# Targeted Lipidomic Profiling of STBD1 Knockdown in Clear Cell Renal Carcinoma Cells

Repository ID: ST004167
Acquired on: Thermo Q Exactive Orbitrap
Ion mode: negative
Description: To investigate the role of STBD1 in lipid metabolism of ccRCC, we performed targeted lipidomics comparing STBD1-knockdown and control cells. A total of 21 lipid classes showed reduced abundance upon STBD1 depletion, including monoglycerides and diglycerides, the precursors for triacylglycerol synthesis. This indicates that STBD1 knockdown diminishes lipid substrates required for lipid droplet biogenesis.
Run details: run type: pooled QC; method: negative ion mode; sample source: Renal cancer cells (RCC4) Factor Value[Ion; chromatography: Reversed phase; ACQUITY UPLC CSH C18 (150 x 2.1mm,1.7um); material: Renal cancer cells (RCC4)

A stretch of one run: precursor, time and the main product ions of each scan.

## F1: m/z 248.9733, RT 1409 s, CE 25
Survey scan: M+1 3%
112.984  1
248.973  100

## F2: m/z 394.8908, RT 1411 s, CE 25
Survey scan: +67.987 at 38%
79.077  22
97.476  34
97.481  38
104.538  22
146.937  91
183.331  21
190.928  100
307.567  26

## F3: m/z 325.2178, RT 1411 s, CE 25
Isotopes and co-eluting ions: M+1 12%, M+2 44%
97.477  27
125.815  19
325.217  100

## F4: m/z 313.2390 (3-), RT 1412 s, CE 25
75.007  100
81.168  20
97.475  25
97.481  29
108.652  21
114.935  42
117.531  25
146.243  23
216.561  23
244.897  44
248.973  47
251.929  21
313.238  79
393.057  24
887.661  26
935.421  25

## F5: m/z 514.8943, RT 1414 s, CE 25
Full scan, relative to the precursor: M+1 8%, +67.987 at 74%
84.684  8
97.475  12
97.480  15
174.956  100
242.943  46
349.722  8

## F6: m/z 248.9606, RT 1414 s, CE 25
112.984  100

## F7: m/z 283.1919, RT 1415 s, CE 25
105.867  33
271.194  31
283.192  100

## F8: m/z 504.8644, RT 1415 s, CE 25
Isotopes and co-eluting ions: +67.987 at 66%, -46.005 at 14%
112.886  42
164.926  66
174.954  71
184.159  45
232.915  100
240.214  54
332.827  44
370.073  46
370.160  40

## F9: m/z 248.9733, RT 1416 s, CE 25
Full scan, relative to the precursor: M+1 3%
112.984  1
248.973  100

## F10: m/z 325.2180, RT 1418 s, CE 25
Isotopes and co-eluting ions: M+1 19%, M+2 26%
82.882  15
96.984  16
166.138  16
224.885  14
325.218  100

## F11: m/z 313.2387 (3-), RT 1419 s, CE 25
75.007  100
78.638  23
97.479  33
104.603  20
114.935  56
120.753  24
150.531  23
244.897  59
248.973  71
271.182  29
313.238  87
404.900  30
491.353  37
539.857  27
557.461  29

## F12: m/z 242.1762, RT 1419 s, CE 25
95.975  13
146.960  20
174.956  100
242.176  87

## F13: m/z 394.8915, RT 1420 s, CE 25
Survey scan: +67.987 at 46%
82.169  34
97.479  61
132.664  40
146.938  44
190.928  100
352.207  30

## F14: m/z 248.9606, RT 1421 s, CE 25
112.984  100

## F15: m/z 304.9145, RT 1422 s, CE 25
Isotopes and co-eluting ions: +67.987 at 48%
84.391  9
85.394  8
97.475  8
97.480  10
109.718  9
146.960  20
174.955  100

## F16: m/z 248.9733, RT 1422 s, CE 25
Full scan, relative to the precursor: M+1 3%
112.984  1
248.973  100

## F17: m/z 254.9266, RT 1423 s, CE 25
78.957  10
155.111  7
179.152  7
186.940  100
188.227  7
216.032  8

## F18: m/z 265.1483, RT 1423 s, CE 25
106.927  11
172.186  14
219.847  14
265.148  100

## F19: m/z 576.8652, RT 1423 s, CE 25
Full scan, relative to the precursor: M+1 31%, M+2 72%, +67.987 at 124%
97.478  43
98.222  42
137.575  32
143.841  33
228.734  33
304.915  100

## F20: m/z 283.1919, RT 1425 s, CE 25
90.885  40
283.193  100

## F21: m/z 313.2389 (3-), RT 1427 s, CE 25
75.007  65
89.851  22
97.480  43
107.038  20
114.935  59
165.822  17
238.472  22
244.897  38
248.974  56
264.514  18
282.511  22
313.238  100
359.715  18
369.913  20
716.939  20
893.900  21

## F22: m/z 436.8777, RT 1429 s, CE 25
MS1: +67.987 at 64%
89.425  53
97.478  50
101.247  49
164.926  100
174.956  51
198.917  47

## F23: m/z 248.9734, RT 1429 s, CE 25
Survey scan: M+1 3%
112.984  1
248.973  100

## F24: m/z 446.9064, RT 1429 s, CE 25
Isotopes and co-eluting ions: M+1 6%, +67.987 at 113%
97.480  11
174.955  100
242.943  40

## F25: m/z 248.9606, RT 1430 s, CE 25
112.984  100

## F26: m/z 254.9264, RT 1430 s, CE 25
186.914  8
186.940  100
195.024  7

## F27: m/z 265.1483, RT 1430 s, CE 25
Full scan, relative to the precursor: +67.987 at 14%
97.101  12
97.474  16
97.480  15
125.532  11
135.265  14
151.295  10
265.148  100

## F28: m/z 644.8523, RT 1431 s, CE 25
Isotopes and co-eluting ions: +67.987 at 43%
83.588  17
84.209  14
91.153  14
91.176  15
97.478  38
101.935  15
138.593  15
304.914  100
413.296  18

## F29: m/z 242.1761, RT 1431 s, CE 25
138.979  12
146.960  27
174.955  100
192.875  10
242.176  71

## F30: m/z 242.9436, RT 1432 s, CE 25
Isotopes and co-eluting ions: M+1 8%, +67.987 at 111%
146.960  35
165.069  4
174.955  100
216.178  3
225.149  4

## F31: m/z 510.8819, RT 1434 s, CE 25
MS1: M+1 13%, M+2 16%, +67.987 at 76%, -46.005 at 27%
102.955  100
109.127  52
112.984  63
177.035  56
328.848  76
423.288  65

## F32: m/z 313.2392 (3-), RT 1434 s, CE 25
75.007  67
84.369  20
86.799  19
92.694  19
97.478  55
114.935  49
115.953  20
116.477  19
188.726  21
244.897  51
248.973  61
255.975  19
313.239  100
491.365  24
507.866  22
664.867  22
872.355  25
884.564  28

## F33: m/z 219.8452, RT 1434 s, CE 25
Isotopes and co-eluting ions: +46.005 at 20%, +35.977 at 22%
79.554  10
97.481  11
110.737  8
219.845  100

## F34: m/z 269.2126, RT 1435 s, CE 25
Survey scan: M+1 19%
164.145  8
175.934  7
225.052  7
225.221  8
269.212  100

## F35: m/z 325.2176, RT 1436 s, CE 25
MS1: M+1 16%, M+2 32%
75.193  15
76.920  18
81.743  17
82.552  15
86.750  17
97.477  30
102.541  19
193.962  17
325.220  100

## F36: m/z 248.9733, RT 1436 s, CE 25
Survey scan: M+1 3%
112.984  1
248.973  100

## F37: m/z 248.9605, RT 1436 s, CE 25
112.984  100

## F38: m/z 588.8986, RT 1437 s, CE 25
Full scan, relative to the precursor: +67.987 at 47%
81.101  45
112.984  100
215.030  44
248.961  80

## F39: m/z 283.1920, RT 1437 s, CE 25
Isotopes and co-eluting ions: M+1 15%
104.064  69
239.203  91
248.260  62
283.195  100

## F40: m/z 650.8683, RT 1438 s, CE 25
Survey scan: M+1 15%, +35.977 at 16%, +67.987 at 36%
87.989  17
174.956  74
180.028  19
242.943  100
378.911  20
456.117  18

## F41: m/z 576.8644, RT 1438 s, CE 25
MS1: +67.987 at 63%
79.873  33
81.722  36
89.746  28
96.215  31
97.479  79
137.734  34
174.956  39
185.473  31
304.914  100
347.638  36

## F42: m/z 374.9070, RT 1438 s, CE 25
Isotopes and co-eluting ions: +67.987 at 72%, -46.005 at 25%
94.109  23
102.955  100
109.145  24
238.878  33
266.925  23
279.299  24

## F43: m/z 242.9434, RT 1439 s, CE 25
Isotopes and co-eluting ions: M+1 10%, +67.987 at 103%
106.950  3
126.979  4
129.124  4
146.960  27
174.955  100
225.149  7

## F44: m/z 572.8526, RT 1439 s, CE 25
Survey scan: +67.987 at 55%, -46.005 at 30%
97.477  100
188.087  69
238.962  65
335.189  71
